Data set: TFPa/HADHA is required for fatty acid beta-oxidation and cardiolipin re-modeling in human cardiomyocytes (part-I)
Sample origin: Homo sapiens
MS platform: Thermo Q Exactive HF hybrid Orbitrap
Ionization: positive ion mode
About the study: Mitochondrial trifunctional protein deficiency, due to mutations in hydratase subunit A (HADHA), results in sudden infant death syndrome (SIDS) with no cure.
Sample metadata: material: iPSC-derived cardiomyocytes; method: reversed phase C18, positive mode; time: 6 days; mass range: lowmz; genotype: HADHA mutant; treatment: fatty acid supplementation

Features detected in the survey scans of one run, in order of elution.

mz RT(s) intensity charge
192.074 577 1.7e5 -
688.604 577 1.6e5 -
708.665 578 2.3e5 1
823.678 578 1.7e5 1
190.050 578 1.6e5 -
130.164 578 3.1e5 -
925.724 579 1.6e5 -
213.231 579 2.2e5 -
214.952 579 2.1e5 -
130.152 580 2.2e5 -
214.109 580 2.2e5 -
214.067 580 1.6e5 -
218.920 581 1.6e5 -
825.817 582 3.6e5 1
951.740 583 3.9e5 1
130.153 583 2.3e5 -
946.786 584 6.5e5 1
216.923 585 4.7e5 -
537.395 585 1.8e5 -
198.862 585 1.5e5 -
844.739 585 1.0e6 1
972.801 585 6.5e5 1
849.694 585 5.1e5 1
579.293 585 5.0e5 -
435.322 585 4.5e5 -
876.713 585 4.3e5 -
714.619 585 3.5e5 1
691.418 585 3.3e5 1
977.756 585 3.0e5 1
239.225 585 2.7e5 -
450.357 585 2.5e5 -
369.352 585 2.3e5 -
429.240 585 2.1e5 -
998.816 585 2.0e5 1
940.831 585 1.8e5 -
914.814 585 1.7e5 -
231.123 585 1.5e5 -
164.921 585 1.5e5 -
214.099 586 8.5e5 -
719.573 586 2.0e5 -
254.824 586 1.8e5 -
214.112 586 1.5e5 -
870.755 587 1.4e6 1
317.115 587 6.3e5 -
353.252 587 3.1e5 -
214.109 587 2.5e5 -
750.558 587 2.4e5 -
151.027 587 2.4e5 -
853.848 587 1.9e5 1
465.377 587 1.6e5 -
875.709 588 5.8e5 -
773.663 588 2.2e5 -
206.894 588 1.7e5 -
342.168 588 1.6e5 -
768.708 589 5.8e5 1
130.153 589 2.5e5 -
256.821 589 2.1e5 -
214.070 590 2.1e5 -
130.161 590 4.9e5 -
213.232 590 1.9e5 -
315.210 591 1.5e5 -
794.723 591 1.9e6 1
864.801 591 3.0e5 1
878.816 591 2.0e5 1
799.679 592 6.7e5 1
992.865 592 4.1e5 1
966.848 592 2.9e5 -
1006.879 592 2.7e5 1
668.655 592 2.4e5 1
480.396 592 2.1e5 -
603.534 592 1.7e5 -
948.801 592 1.6e6 1
927.741 592 1.5e6 1
901.726 592 1.0e6 1
953.756 592 6.4e5 1
1018.880 592 2.0e5 1
214.102 593 8.2e5 -
274.274 593 1.5e5 -
214.031 593 1.8e5 -
130.164 593 3.4e5 -
214.109 593 2.1e5 -
904.832 594 2.8e5 1
980.863 594 2.1e5 1
967.851 594 2.0e5 -
825.695 595 1.3e6 1
890.818 595 4.3e5 1
210.084 595 2.5e5 -
130.153 596 2.9e5 -
149.016 596 2.6e5 -
196.159 596 1.7e5 -
852.713 596 8.7e5 1
916.833 596 4.2e5 1
930.848 596 3.3e5 1
130.154 596 2.1e5 -
580.296 596 1.5e5 -
130.164 597 3.4e5 -
851.710 597 1.7e6 -
825.817 597 4.5e5 1
752.712 598 2.5e5 -
214.080 598 1.0e6 -
